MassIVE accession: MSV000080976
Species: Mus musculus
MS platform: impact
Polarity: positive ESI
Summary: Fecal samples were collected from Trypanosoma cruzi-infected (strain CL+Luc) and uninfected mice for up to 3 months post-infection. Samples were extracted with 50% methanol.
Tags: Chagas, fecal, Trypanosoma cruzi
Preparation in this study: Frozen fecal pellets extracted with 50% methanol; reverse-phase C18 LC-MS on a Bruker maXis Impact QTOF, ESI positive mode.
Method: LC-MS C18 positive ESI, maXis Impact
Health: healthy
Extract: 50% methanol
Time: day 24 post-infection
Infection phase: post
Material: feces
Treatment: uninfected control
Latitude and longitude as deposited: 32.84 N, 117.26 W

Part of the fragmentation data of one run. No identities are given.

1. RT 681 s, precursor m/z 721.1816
99.086 46
373.240 43
380.248 49
389.255 43
402.262 54
409.270 57
431.284 100
433.276 52
438.291 76
447.295 53
460.304 52
467.311 54
489.333 46
491.325 44
518.342 59
525.361 54
665.445 45
679.457 67
701.482 83
701.815 79
702.155 51
702.977 45
703.485 51
718.486 44
718.976 56

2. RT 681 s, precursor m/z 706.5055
117.096 4
380.250 7
389.257 7
409.269 8
409.773 6
438.290 8
447.290 6
467.314 4
496.332 6
505.336 4
525.356 7
563.380 3
583.398 3
621.422 4
686.806 86
687.142 100
687.476 54
687.813 28
688.144 6
692.217 7
692.474 3
702.817 5
702.980 25
703.145 6
703.230 36
703.479 44
703.726 27
703.977 9
704.232 4

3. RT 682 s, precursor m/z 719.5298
117.096 54
380.250 45
402.264 37
409.274 66
431.282 50
433.280 42
438.299 37
438.789 44
447.296 58
460.300 54
489.322 62
489.830 36
518.343 42
563.377 39
621.429 43
679.462 47
701.820 45
703.234 38
716.156 62
716.500 100
716.823 58
717.160 44
717.248 38
717.495 45
717.980 38

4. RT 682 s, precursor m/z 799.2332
99.084 43
186.126 54
409.264 30
438.292 59
447.294 36
467.310 72
467.810 27
468.302 34
490.323 34
496.337 37
496.840 38
518.347 41
525.350 50
525.856 32
554.373 32
554.879 32
612.423 31
686.809 68
687.132 58
687.490 29
720.829 53
721.503 34
735.504 68
735.844 100
736.166 38
737.507 31
750.181 50
750.507 36
750.860 27
784.201 39
784.536 37
784.864 55
795.545 36
796.551 40

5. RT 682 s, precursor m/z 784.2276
244.171 13
381.245 16
432.299 14
446.285 12
447.294 15
453.297 16
467.309 14
505.332 14
555.365 12
563.375 13
613.395 14
686.804 35
687.138 23
687.815 14
701.817 12
706.154 17
706.498 12
720.824 40
721.169 32
721.509 14
721.833 15
735.504 78
735.839 100
736.169 63
736.498 22
744.505 13
764.851 18
765.192 30
780.846 12

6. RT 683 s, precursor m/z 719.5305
375.238 47
389.254 50
402.259 58
409.275 69
431.285 53
433.278 44
438.287 61
447.293 77
460.303 84
467.308 75
489.328 46
491.318 49
496.332 66
505.333 46
518.350 44
518.849 56
547.367 58
621.422 74
665.438 60
679.458 76
716.154 49
716.491 100
716.824 88

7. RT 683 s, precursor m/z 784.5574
351.224 18
409.260 33
410.250 24
439.278 23
447.295 33
467.307 18
467.806 19
468.307 27
496.823 19
504.325 25
526.339 20
562.376 23
563.372 27
613.921 21
686.807 29
687.150 27
706.147 59
706.492 39
706.816 31
720.815 56
721.154 53
721.495 75
722.491 21
735.510 100
735.836 84
736.186 36
736.518 33
739.470 19
754.498 18
769.860 20
780.869 20
781.516 26
781.869 20

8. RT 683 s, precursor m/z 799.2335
115.078 36
117.096 63
157.125 57
175.136 39
233.175 45
389.250 36
409.276 39
410.264 46
438.288 43
438.798 48
467.310 40
487.328 34
505.322 37
554.371 35
583.899 77
621.418 42
641.433 44
664.948 36
679.472 41
687.136 80
687.474 41
706.155 59
706.486 43
706.812 52
707.160 36
720.826 91
721.152 66
721.500 100
735.504 74
735.837 97
736.179 45
737.503 55
784.200 42
784.542 60
785.193 37

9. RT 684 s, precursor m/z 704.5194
117.095 14
233.175 9
380.246 10
389.252 12
409.268 25
409.771 10
438.292 17
447.295 13
467.309 21
467.817 14
496.327 14
505.333 12
554.874 10
563.376 12
621.419 14
679.460 16
680.460 9
685.455 10
685.700 15
686.209 14
686.805 36
687.139 26
687.469 13
701.479 83
701.813 100
702.150 93
702.481 36
702.821 18
702.975 43

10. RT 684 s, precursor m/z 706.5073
117.095 21
313.198 15
380.249 33
380.748 19
389.252 30
409.269 35
409.766 22
438.289 36
438.787 23
447.293 40
467.308 40
467.812 26
496.327 28
505.336 32
525.351 26
554.373 18
563.376 30
621.416 23
679.458 33
686.800 100
687.135 94
687.471 57
687.807 37
702.980 46
703.226 77
703.474 90
703.725 55
703.971 21
704.226 16

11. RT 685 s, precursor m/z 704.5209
117.094 17
157.124 16
233.176 14
351.227 13
371.239 17
380.245 27
389.250 24
409.268 27
409.769 20
438.288 37
438.791 18
447.294 30
467.309 30
496.327 23
496.828 15
505.335 16
525.352 22
563.377 22
621.418 22
679.459 33
686.803 31
687.138 26
701.476 80
701.811 100
702.147 64
702.483 49
702.972 66

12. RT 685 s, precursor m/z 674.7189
81.036 55
108.091 49
313.203 51
342.222 57
351.229 58
409.269 100
438.291 68
447.288 46
467.310 59
467.812 42
496.333 80
525.353 84
605.415 43
607.383 42
664.441 49
672.784 62

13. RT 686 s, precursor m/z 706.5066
117.095 38
313.200 31
380.246 50
389.251 42
409.266 74
438.287 100
438.789 30
447.292 67
467.310 55
467.812 38
496.329 66
505.331 48
525.348 47
525.850 29
554.368 35
563.375 40
583.393 33
621.417 46
679.459 58
686.801 54
687.141 69
687.472 45
702.976 41
703.222 70
703.476 90
703.726 45
703.976 31

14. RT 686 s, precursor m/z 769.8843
313.197 16
380.248 15
388.244 20
402.264 19
409.269 29
438.293 18
446.282 25
447.288 28
475.303 21
504.324 35
505.337 35
533.348 18
554.367 19
562.873 15
598.897 18
621.421 21
649.433 20
706.150 61
706.487 71
706.806 34
707.159 35
720.827 100
721.157 98
721.493 97
721.831 25
722.147 34
750.182 29
750.518 25
767.534 19

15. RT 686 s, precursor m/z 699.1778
117.094 30
157.107 20
175.136 23
186.127 26
233.177 18
313.200 17
351.231 19
351.731 17
371.244 14
380.245 44
380.749 22
389.252 56
409.268 100
409.771 30
438.288 97
438.792 46
439.297 15
447.293 50
467.309 74
467.811 44
496.332 70
496.835 38
505.330 30
525.349 35
525.852 23
554.373 35
554.873 20
555.373 13
563.375 26
583.395 23
621.414 22
679.459 29
696.461 35
696.714 58
696.966 32
697.217 34

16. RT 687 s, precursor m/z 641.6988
176.068 75
417.266 82
547.356 78
583.392 88
638.165 86
638.699 100
638.938 78

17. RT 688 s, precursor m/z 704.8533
117.095 48
175.135 39
186.126 36
351.223 36
371.244 33
380.247 54
380.748 35
389.249 52
409.266 84
409.770 43
438.287 91
438.790 39
447.293 69
467.309 83
467.812 53
496.329 85
496.832 53
505.334 55
525.350 65
525.850 40
554.871 37
563.375 56
621.416 59
679.460 66
701.477 56
701.815 83
702.145 33
702.969 88
703.224 100

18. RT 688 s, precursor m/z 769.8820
117.095 23
157.105 21
351.227 20
375.234 19
380.249 20
388.244 23
409.268 41
424.277 19
431.276 20
438.295 30
446.287 26
467.311 21
475.305 54
496.327 30
496.825 20
533.348 26
562.355 24
621.416 21
706.148 82
706.479 92
706.825 44
720.823 66
721.156 100
721.489 72
721.822 46
750.851 22

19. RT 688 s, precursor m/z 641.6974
380.246 84
424.780 94
475.814 71
639.436 100

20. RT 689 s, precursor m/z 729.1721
706.149 84
706.484 100
706.818 65
707.151 30
707.486 12
707.819 6
710.981 3
711.223 4
711.463 2
725.496 5
726.158 4
726.489 4
726.823 2

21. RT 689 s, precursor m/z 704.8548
117.094 45
175.136 33
313.200 32
331.212 29
351.228 44
380.246 55
389.251 61
409.268 75
409.770 47
438.288 83
438.789 28
447.290 75
467.311 91
467.813 45
496.330 70
496.832 44
497.334 29
505.334 68
525.350 48
525.849 44
554.373 52
563.380 51
621.415 65
679.458 70
701.473 29
701.811 40
702.137 28
702.974 59
703.224 100

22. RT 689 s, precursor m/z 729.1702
706.150 81
706.484 100
706.819 59
707.152 34
707.487 11
707.823 7
711.228 4
725.831 3
726.154 5
726.497 2
726.819 2

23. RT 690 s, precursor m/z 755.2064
132.109 11
157.125 13
215.152 9
313.197 12
380.245 16
389.255 11
395.252 19
429.288 9
438.293 16
447.288 9
453.796 11
467.314 12
482.314 26
511.332 21
518.340 9
540.361 9
598.396 12
621.427 12
679.474 10
706.151 92
706.483 100
706.816 93
707.148 28
707.486 20
711.222 12
735.503 48
735.739 10
735.826 46
736.168 20
749.970 9
751.510 16
752.189 10

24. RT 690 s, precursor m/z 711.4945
117.095 5
175.135 4
186.129 4
344.218 5
380.249 7
389.250 5
402.255 8
409.266 8
431.287 8
433.275 6
438.291 9
438.791 8
447.297 7
460.301 7
460.804 5
467.312 9
489.327 8
496.328 6
518.341 5
518.844 6
525.348 6
554.372 6
686.804 6
687.134 10
687.469 6
692.216 8
706.820 6
707.155 10
707.486 31
707.821 100
708.156 41
708.484 13
708.826 5
709.487 4
709.736 9
709.990 9

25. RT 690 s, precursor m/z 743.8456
86.099 3
117.095 4
132.105 7
380.245 2
409.269 3
409.766 2
453.293 2
706.156 8
706.486 8
706.826 6
707.145 2
720.825 73
721.069 3
721.160 100
721.376 2
721.492 56
721.826 34
722.168 7
722.498 3
725.496 2
728.741 3
740.174 27
740.261 5
740.507 43
740.838 32
741.172 12
741.502 3
741.534 4
741.842 3

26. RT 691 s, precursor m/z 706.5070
380.247 82
389.251 74
409.266 92
438.285 98
438.792 71
447.293 96
467.310 91
467.812 58
496.329 100
505.333 73
525.351 75
554.369 57
563.374 56
621.415 77
679.457 100

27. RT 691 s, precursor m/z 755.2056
157.107 11
157.124 9
172.114 9
233.179 9
395.258 9
424.274 13
438.292 12
438.793 15
447.285 14
453.292 21
467.308 16
482.309 9
496.326 9
505.344 10
511.330 12
511.840 10
525.347 10
540.865 9
563.383 10
598.394 9
679.456 10
706.153 64
706.485 100
706.820 58
707.151 32
707.480 11
735.505 15
735.839 14
736.166 9
737.504 15
751.763 9
753.519 9

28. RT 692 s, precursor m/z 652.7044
99.085 63
226.949 67
649.095 83
649.409 100
650.417 81

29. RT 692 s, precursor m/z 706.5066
380.246 48
389.251 61
409.268 85
438.288 94
438.791 57
447.293 84
467.310 100
467.812 51
496.329 87
496.829 46
505.335 54
525.352 67
563.379 54
621.419 65
679.458 73

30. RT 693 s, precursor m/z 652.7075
176.069 87
489.327 83
518.351 95
583.902 100
649.416 93
650.388 91
650.447 83

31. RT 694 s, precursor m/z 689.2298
87.050 5
108.089 9
115.078 8
117.096 12
157.106 10
166.127 7
175.136 9
215.163 6
345.209 5
373.236 6
447.296 12
505.331 6
563.367 6
606.393 6
621.419 7
669.955 7
670.710 6
679.461 7
685.700 8
685.965 6
686.204 11
686.456 8
686.711 6
686.805 74
687.138 100
687.470 74

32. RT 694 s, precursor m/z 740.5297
115.081 9
117.095 9
132.106 30
233.174 8
351.221 8
380.249 7
389.254 11
402.262 9
409.265 9
438.286 10
438.795 7
467.305 11
496.330 7
518.339 8
547.362 8
563.370 8
621.420 9
679.460 9
700.207 7
700.730 7
720.760 10
720.827 80
721.158 100
721.496 58
721.831 19
722.167 13
722.474 7
722.979 9
723.493 8
737.162 8
737.497 21
738.503 8

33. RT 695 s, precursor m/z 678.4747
164.055 21
405.244 22
431.284 25
439.278 20
453.294 21
490.314 24
519.331 22
525.349 27
526.346 20
540.355 22
591.882 22
598.401 27
613.408 26
642.418 27
662.951 21
663.684 30
674.947 100
675.190 50
675.453 30
675.703 32
676.138 23
676.475 24
676.968 65

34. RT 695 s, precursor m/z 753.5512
117.097 19
175.136 26
389.247 18
409.266 29
419.264 23
424.277 22
438.286 17
453.298 18
467.311 20
482.317 28
496.329 26
496.834 20
505.343 21
511.331 31
540.352 20
547.369 15
569.375 36
576.380 19
679.454 21
706.151 99
706.480 100
706.815 99
707.151 68
707.487 15
737.497 27
750.512 48
750.765 30
750.848 25
751.002 23
751.188 19
751.250 16
751.500 23

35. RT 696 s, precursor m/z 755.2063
395.253 35
409.265 44
424.280 42
438.290 40
453.291 42
467.312 27
467.814 29
482.315 40
496.325 26
511.333 32
525.354 26
540.360 26
679.457 26
706.149 97
706.484 100
706.819 91
707.159 28
737.495 28

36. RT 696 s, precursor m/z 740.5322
86.101 19
117.094 52
132.106 36
175.137 17
233.177 16
351.225 17
373.241 27
380.246 23
389.249 17
409.266 16
431.281 26
438.291 23
438.798 21
460.301 31
467.308 18
489.316 19
496.333 26
505.331 22
518.344 17
563.367 24
576.891 20
621.427 25
699.969 20
720.825 79
721.157 100
721.497 66
721.826 28
723.470 25
736.744 19
737.165 19
737.259 19
737.492 44
737.734 17
738.495 17

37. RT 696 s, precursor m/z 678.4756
133.090 35
216.926 34
388.245 25
438.291 39
446.290 26
463.283 28
475.301 31
496.337 34
497.326 25
525.859 25
533.353 25
577.371 35
583.413 26
663.686 26
674.948 54
675.201 75
675.454 58
676.460 30
676.963 100

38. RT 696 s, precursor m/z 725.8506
467.307 3
505.327 2
706.151 92
706.484 100
706.818 59
707.153 27
707.484 9
707.823 2
711.229 3
722.166 8
722.233 5
722.493 9
722.730 5

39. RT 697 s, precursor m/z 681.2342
666.946 4
667.199 3
667.701 2
677.950 46
678.059 2
678.204 100
678.454 66
678.625 2
678.703 41
678.956 25
679.205 9
679.460 6

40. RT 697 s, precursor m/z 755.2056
117.095 25
157.105 23
366.236 25
380.249 27
389.254 32
409.263 27
424.277 39
438.291 33
453.294 39
482.312 30
482.815 37
496.326 31
505.331 22
511.340 23
540.359 38
651.431 30
706.149 41
706.484 100
706.819 59
707.155 41
737.494 31
